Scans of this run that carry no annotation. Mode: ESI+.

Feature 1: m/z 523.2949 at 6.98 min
strong (>30%): 443.332 444.337 509.403
medium (5-30%): 109.102 117.095 121.100 155.096 177.112 179.142 283.267 311.173 327.198 373.105 422.354 454.077 455.001 510.410 521.311

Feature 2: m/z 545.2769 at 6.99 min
strong (>30%): 545.274
medium (5-30%): 139.135 142.936 151.108 187.108 222.122 277.179 316.223 317.235 317.266 365.203 391.251 414.073 492.363 495.340 498.496 512.338
weak (<5%): 107.004

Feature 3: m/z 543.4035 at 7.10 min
strong (>30%): 177.118 199.123 257.244 276.150 311.264 311.293 415.276 436.777 437.276 482.342 495.345 512.874 517.843 518.966 519.007 534.888 535.387 541.511

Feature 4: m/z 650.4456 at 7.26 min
strong (>30%): 283.264 650.442
medium (5-30%): 102.067 133.082 284.268 311.295 337.109 523.275 525.284 569.311 594.027 641.928 642.074 644.405 647.422 647.745 648.048 648.407

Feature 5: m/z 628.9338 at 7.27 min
strong (>30%): 283.263 284.264 311.292 628.925
medium (5-30%): 133.086 177.111 312.301 453.260 619.763 619.909 620.410 622.388 622.885 625.417 625.761 626.084 626.400 627.387

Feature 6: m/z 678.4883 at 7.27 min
strong (>30%): 283.263 676.942 678.481
medium (5-30%): 113.062 221.138 284.271 311.294 312.291 337.101 346.048 365.133 437.230 569.319 611.356 675.162 675.539 675.792 676.449

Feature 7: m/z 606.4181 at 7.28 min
strong (>30%): 283.261 606.414
medium (5-30%): 99.043 133.084 284.265 597.899 598.403 600.380 603.721
weak (<5%): 110.105 177.111 311.294 592.380 598.723 598.901 600.874 604.405 604.707

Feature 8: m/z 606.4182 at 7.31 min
strong (>30%): 283.262 606.412
medium (5-30%): 131.071 133.085 141.114 144.080 284.264 311.295 496.673 597.714 597.892 598.398 598.887 602.839 603.393 603.717 604.388 604.725

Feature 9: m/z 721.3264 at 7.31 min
strong (>30%): 721.317
medium (5-30%): 105.031 123.042 177.090 178.092 232.072 250.084 311.291 327.213 345.123 353.216 365.132 378.195 422.241 445.097 453.903 711.445 714.134

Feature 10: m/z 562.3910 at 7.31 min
strong (>30%): 283.262 562.387
medium (5-30%): 284.264 285.268 553.871 554.377 556.353 556.850
weak (<5%): 99.045 131.066 133.085 135.115 267.266 305.161 555.387 555.874 557.342

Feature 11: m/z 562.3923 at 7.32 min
strong (>30%): 283.262 553.873 562.387
medium (5-30%): 133.087 284.264 554.374 554.877 556.349 556.853
weak (<5%): 281.245 285.269 319.193 555.378 557.356

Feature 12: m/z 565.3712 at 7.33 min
strong (>30%): 283.262 562.384 562.889 565.366
medium (5-30%): 177.109 284.266 285.266 553.873 554.369 554.875 555.373 556.354 556.852 557.354 563.391
weak (<5%): 131.073 435.220 523.278

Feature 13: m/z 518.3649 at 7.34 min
strong (>30%): 283.262 518.361
medium (5-30%): 155.069 177.111 284.266 509.846 510.349 512.327 512.831
weak (<5%): 109.100 111.044 133.086 232.136 239.241 325.263 391.235 510.844 513.326

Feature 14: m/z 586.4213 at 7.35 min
strong (>30%): 283.263 586.416
medium (5-30%): 110.072 133.085 210.114 284.266 285.266 311.295 312.295 339.203 373.193 577.902 578.403 580.381 580.879 581.718 584.042 584.465

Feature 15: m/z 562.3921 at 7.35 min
strong (>30%): 283.262 562.384
medium (5-30%): 95.083 133.085 219.225 265.154 284.267 371.195 371.245 376.215 480.313 507.279 554.878 555.378 555.873 555.906 556.388 559.678

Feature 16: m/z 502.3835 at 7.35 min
strong (>30%): 283.263 502.378
medium (5-30%): 95.052 100.047 121.066 163.029 174.910 177.106 197.108 238.924 239.241 241.074 284.264 399.157 422.167 438.181 456.187 483.461

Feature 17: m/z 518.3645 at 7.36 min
strong (>30%): 283.262 509.845 510.348 512.327 518.361
medium (5-30%): 133.084 284.266 510.848 512.824
weak (<5%): 129.051 285.278 318.676 435.218 501.329 509.905 509.970 511.349 515.268

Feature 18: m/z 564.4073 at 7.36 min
strong (>30%): 283.263 564.402
medium (5-30%): 133.083 284.265 311.295 555.889 556.388 556.892 558.873 559.361
weak (<5%): 95.087 102.069 123.117 494.288 499.319 523.819 553.881 557.906

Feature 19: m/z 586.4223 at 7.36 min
strong (>30%): 283.264 586.414
medium (5-30%): 155.101 267.268 284.266 311.294 495.951 496.288 577.914 580.383 580.880 583.035 583.370 583.708 584.067 584.395 584.468 584.899

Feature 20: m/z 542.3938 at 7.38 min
strong (>30%): 283.263 533.879 542.390
medium (5-30%): 133.085 284.266 311.290 531.863 534.378 534.869 536.351 536.854 537.359 540.880
weak (<5%): 221.132 285.274 317.711 506.303 540.391

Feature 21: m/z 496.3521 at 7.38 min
strong (>30%): 283.262 413.322 487.832 488.335 490.310
medium (5-30%): 207.053 284.267 311.291 318.163 360.204 414.325 415.341 479.398 488.832 490.817 491.314 493.271 494.280

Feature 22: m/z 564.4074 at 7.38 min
strong (>30%): 283.263 555.891 564.401
medium (5-30%): 122.061 133.086 177.110 193.067 218.099 221.143 284.263 298.172 311.293 451.492 510.007 556.391 558.365 562.391 562.697

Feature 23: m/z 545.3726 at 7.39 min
strong (>30%): 283.263 284.266 542.389 542.893 545.367
medium (5-30%): 133.085 285.272 377.207 533.877 534.376 534.885 536.357 536.851 540.998 543.392
weak (<5%): 177.114 217.193 535.383

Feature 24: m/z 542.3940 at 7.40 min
strong (>30%): 283.262 542.389
medium (5-30%): 133.088 284.266 311.298 312.298 533.880 534.375 534.838 534.883 536.358 536.854 537.347 540.387
weak (<5%): 100.053 249.148 535.367 539.685

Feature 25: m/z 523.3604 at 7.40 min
strong (>30%): 283.263 284.266 520.374 520.876 523.355
medium (5-30%): 133.086 511.860 512.367 512.866 514.338 514.844 515.349 521.377
weak (<5%): 221.139 283.215 307.226 377.208 513.359

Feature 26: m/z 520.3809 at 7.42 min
strong (>30%): 283.261 512.364 520.377
medium (5-30%): 133.084 284.266 285.266 321.174 511.860 512.862 513.365 514.338 514.841 518.303
weak (<5%): 147.045 158.965 327.252 503.832 514.210

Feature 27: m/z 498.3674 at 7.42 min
strong (>30%): 283.262 498.363
medium (5-30%): 284.264 489.851 490.349 490.852 492.326 492.827
weak (<5%): 133.087 311.292 481.339 491.355

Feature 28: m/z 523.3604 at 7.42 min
strong (>30%): 283.262 284.266 520.381 520.878 523.357
medium (5-30%): 133.082 239.230 269.213 285.272 333.189 421.241 511.861 512.358 514.342 514.844 520.430 521.359 521.371

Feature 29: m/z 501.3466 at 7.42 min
strong (>30%): 283.263 501.343
medium (5-30%): 133.085 276.155 284.267 489.850 490.353 490.848 492.326 492.830 498.359 498.865 499.366
weak (<5%): 177.110 285.268 373.266 493.330 493.836

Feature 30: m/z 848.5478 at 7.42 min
strong (>30%): 848.542
medium (5-30%): 285.269 311.292 591.303 808.002 844.591
weak (<5%): 218.096 283.260 284.264 313.295 321.142 592.300 766.975 841.053 841.555 844.041 844.545 845.591

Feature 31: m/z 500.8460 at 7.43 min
strong (>30%): 283.262 500.841
medium (5-30%): 133.086 284.266 321.173 489.848 490.349 490.851 492.327 492.827 493.325 498.362 498.864
weak (<5%): 177.113 198.005 311.290 349.277 351.208

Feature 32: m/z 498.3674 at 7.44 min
strong (>30%): 283.262 284.266 489.848 498.364
medium (5-30%): 133.087 188.100 219.210 252.154 311.297 337.185 436.191 490.356 490.853 492.327 492.829
weak (<5%): 124.081 417.336 489.794

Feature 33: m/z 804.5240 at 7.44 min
strong (>30%): 804.516
medium (5-30%): 311.294 547.270 548.267 797.019 797.528 798.019 799.493 800.005 800.550 801.568
weak (<5%): 184.993 283.264 287.124 329.152 355.304 360.200 783.535

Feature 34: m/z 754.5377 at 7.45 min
strong (>30%): 283.262 754.529
medium (5-30%): 175.092 177.114 221.134 243.122 284.269 285.267 311.293 312.293 365.139 737.502 738.504 739.501 745.999
weak (<5%): 111.042 155.074 752.439

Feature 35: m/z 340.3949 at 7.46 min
strong (>30%): 340.393
medium (5-30%): 163.074 301.147 338.107
weak (<5%): 105.031 134.086 164.076 178.056 213.064 319.189

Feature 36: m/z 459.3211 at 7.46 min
strong (>30%): 283.263 284.263
medium (5-30%): 127.042 143.086 161.131 168.104 221.228 277.147 315.156 329.158 440.366 448.304 448.802 449.311 456.287 456.808 457.326 457.783

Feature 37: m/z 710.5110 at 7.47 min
strong (>30%): 283.262 284.265 693.475 710.506
medium (5-30%): 103.078 111.046 117.092 149.133 308.698 311.294 312.293 342.687 451.315 575.379 678.908 694.479 708.656 708.935

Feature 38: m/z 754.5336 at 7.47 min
strong (>30%): 283.263 284.266 754.528
medium (5-30%): 137.061 167.010 171.084 177.115 221.136 239.146 305.156 309.293 311.291 312.295 365.138 569.319 737.500 738.509 752.496

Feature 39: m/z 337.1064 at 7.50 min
strong (>30%): 337.103
medium (5-30%): 170.993 173.881 239.240 255.108 335.254

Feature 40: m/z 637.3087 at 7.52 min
strong (>30%): 637.304
medium (5-30%): 147.118 149.130 153.070 159.083 211.011 227.046 311.287 337.021 393.087 581.243 582.240
weak (<5%): 105.072 128.080 195.031 211.083 627.932 634.917

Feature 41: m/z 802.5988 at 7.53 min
strong (>30%): 283.262 802.587
medium (5-30%): 133.083 177.113 284.266 785.559 786.566 800.554
weak (<5%): 168.148 232.948 285.268 320.145 323.254 361.722 415.338 592.162 787.557 799.559

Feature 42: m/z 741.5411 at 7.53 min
strong (>30%): 283.263 284.266
medium (5-30%): 133.089 162.119 177.114 221.138 265.159 266.156 291.198 305.177 311.290 360.203 406.767 529.650 659.286 691.141 739.507 741.536

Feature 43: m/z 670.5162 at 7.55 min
strong (>30%): 283.262 653.480 670.510
medium (5-30%): 97.107 101.061 133.086 217.108 284.267 285.264 311.290 330.147 405.937 415.255 415.346 438.932 615.282 654.483 655.486

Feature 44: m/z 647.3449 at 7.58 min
strong (>30%): 647.339
medium (5-30%): 133.086 143.105 144.101 239.088 260.943 265.098 266.101 361.151 363.786 377.222 386.116 453.256 491.331 527.390 528.392 531.817 641.381

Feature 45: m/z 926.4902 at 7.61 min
strong (>30%): 922.009 923.013
medium (5-30%): 175.984 229.924 238.955 245.938 247.930 321.931 342.916 433.938 453.946 565.962 677.973 678.973 789.989 790.988 791.989 924.014

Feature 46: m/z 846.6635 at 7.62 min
strong (>30%): 173.152 231.194 319.935 551.436
medium (5-30%): 117.095 144.006 283.265 295.208 378.907 405.316 523.945 539.714 540.832 639.499 659.359 721.527 829.621 843.587

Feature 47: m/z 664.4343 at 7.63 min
strong (>30%): 584.469
medium (5-30%): 127.035 249.180 283.261 291.218 311.291 329.302 344.238 371.222 381.244 413.357 416.321 567.446 568.448 569.439 585.472 586.486 589.430

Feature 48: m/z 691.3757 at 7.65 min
strong (>30%): 691.367
medium (5-30%): 95.084 109.102 121.105 142.939 161.052 239.072 301.188 312.301 522.361 571.422 572.414 573.410 589.409 590.430 591.437 611.475 688.373

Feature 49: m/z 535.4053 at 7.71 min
strong (>30%): 526.886 535.400
medium (5-30%): 527.392 527.888 528.390 529.369 529.861
weak (<5%): 111.115 162.991 181.001 221.150 318.200 394.242 415.257 451.834 475.180 511.012 525.878

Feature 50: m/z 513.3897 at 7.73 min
strong (>30%): 504.872 505.374 507.351 513.385
medium (5-30%): 102.067 133.087 190.093 318.220 319.231 333.191 341.781 393.736 496.366 505.872 507.847 508.357 510.385 511.379

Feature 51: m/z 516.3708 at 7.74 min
strong (>30%): 504.874 505.371 505.877 507.352 507.848 513.385 513.885 516.367
medium (5-30%): 133.084 177.113 245.140 283.258 393.250 435.207 481.349 483.365 514.179 514.389

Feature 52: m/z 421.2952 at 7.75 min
strong (>30%): 339.287 421.292
medium (5-30%): 120.081 128.149 135.078 140.987 165.053 190.172 202.164 237.212 253.203 275.242 340.285 381.211 383.318 405.351 406.362 419.292

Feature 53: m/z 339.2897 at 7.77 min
strong (>30%): 337.104 339.286
weak (<5%): 95.086 97.965 119.020 121.011 163.080 167.041 183.032 189.002 199.005 227.059 229.074 275.266 283.952 308.904 319.277 337.170

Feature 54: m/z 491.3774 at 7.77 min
strong (>30%): 482.861 483.363 485.337 491.373
medium (5-30%): 124.079 125.135 133.083 163.115 311.966 363.877 370.734 373.209 413.293 474.342 475.858 483.860 484.362 485.836

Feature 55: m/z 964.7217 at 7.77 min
strong (>30%): 964.713
medium (5-30%): 154.997 371.176 371.321 493.280 499.260 521.371 523.357 551.309 552.406 680.986 722.933 754.319 778.964 911.681 958.515 961.512 962.613

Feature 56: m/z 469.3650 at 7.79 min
strong (>30%): 460.848 461.347 463.324 469.358
medium (5-30%): 133.086 155.108 199.125 340.203 340.706 348.712 407.321 427.313 452.331 461.850 463.827 466.377 467.334 467.362

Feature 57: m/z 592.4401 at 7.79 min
strong (>30%): 592.432
medium (5-30%): 120.090 121.103 131.071 133.085 146.094 189.096 322.903 353.219 360.679 459.997 518.142 536.402 553.870 574.053 583.920 586.395 589.910

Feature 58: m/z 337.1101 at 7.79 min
strong (>30%): 112.973 151.096 191.177 207.213 217.137 290.171 294.140 295.259 335.176 335.261

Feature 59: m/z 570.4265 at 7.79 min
strong (>30%): 570.420
medium (5-30%): 133.083 155.096 177.104 223.098 299.143 312.296 377.310 393.209 554.483 561.909 562.410 564.391 568.445 568.800
weak (<5%): 277.281 286.121 406.758

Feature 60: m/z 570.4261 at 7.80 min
strong (>30%): 570.420
medium (5-30%): 133.085 312.291 539.497 561.907 562.409 562.902 564.889 567.287 568.439
weak (<5%): 199.117 287.174 394.233 453.310 532.082 535.008 564.380 568.339

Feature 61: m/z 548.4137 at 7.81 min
strong (>30%): 548.406
medium (5-30%): 96.087 123.042 155.098 177.107 406.243 408.227 451.314 517.888 531.425 539.891 540.392 540.526 540.895 541.408 542.370 542.872 546.384

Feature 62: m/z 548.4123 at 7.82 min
strong (>30%): 539.893 540.393 548.406
medium (5-30%): 168.109 177.112 295.693 317.706 537.996 539.492 540.520 540.899 541.393 542.374 545.354 546.876
weak (<5%): 111.119 195.050 542.876

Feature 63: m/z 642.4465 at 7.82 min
strong (>30%): 311.293 642.441
medium (5-30%): 97.105 133.084 267.264 312.295 313.299 567.289 608.804 633.920
weak (<5%): 99.045 129.055 155.071 196.082 219.207 307.668 363.198 403.042

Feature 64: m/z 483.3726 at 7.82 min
strong (>30%): 481.365 483.367
medium (5-30%): 123.122 125.095 171.100 175.060 184.069 189.118 203.084 207.138 219.178 227.129 233.185 244.230 285.279 436.370 438.786 445.357

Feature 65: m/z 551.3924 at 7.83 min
strong (>30%): 539.896 542.368 548.407 548.909 549.403 551.387
medium (5-30%): 133.085 243.150 253.206 311.292 372.106 507.283 531.431 540.396 540.896 542.870 548.312 549.483

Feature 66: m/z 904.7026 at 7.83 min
strong (>30%): 904.693
medium (5-30%): 173.152 213.046 231.195 232.190 397.029 509.076 696.204 808.464 887.674 888.661 901.595 902.578
weak (<5%): 182.113 253.178 427.885 757.932 775.549

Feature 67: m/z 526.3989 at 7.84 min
strong (>30%): 517.881 518.384 526.395
medium (5-30%): 392.749 518.883 520.358 520.860 523.358 524.361
weak (<5%): 133.085 245.139 311.294 393.214 395.222 509.380 521.362 523.258 524.411

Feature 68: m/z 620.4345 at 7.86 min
strong (>30%): 311.294 620.427
medium (5-30%): 133.086 312.298 611.921 612.414 612.919 613.414 613.868 614.388 617.419
weak (<5%): 175.092 289.145 347.804 359.702 376.257 386.171 578.598

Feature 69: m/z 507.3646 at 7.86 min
strong (>30%): 495.867 496.369 496.872 498.343 498.848 504.381 504.882 505.380
medium (5-30%): 103.072 124.079 133.084 177.112 188.102 362.215 373.712 374.214 427.342 497.368

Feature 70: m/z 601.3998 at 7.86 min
strong (>30%): 311.295 598.418 598.919 601.395
medium (5-30%): 111.044 312.297 313.299 391.204 547.269 589.903 590.903 592.376 599.417
weak (<5%): 109.100 133.086 590.402 592.881 593.380

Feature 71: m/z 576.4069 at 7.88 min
strong (>30%): 311.294 576.402
medium (5-30%): 133.084 312.297 567.889 568.391 568.895 570.364 570.869
weak (<5%): 123.116 132.079 173.078 283.256 337.707 564.889 571.358 573.393 574.008

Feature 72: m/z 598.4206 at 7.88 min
strong (>30%): 311.295 598.417
medium (5-30%): 133.087 305.162 312.298 589.900 590.406 590.903 592.386 592.871 592.947
weak (<5%): 111.044 177.112 289.166 377.199 459.222 567.286 596.444

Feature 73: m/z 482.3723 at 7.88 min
strong (>30%): 473.855 474.358 476.830 482.366
medium (5-30%): 133.085 243.147 332.782 351.197 383.306 384.310 405.356 459.286 465.259 474.858 475.360 476.334 477.338 480.392

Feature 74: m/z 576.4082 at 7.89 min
strong (>30%): 311.294 576.401
medium (5-30%): 312.296 313.299 567.889 568.391 570.369 570.868
weak (<5%): 95.086 133.086 156.075 568.885 569.390 571.367 571.872 573.393

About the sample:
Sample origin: Homo sapiens
Acquired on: maXis
Preparation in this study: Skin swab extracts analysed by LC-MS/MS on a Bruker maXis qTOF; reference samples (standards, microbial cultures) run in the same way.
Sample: material: skin swab
Study: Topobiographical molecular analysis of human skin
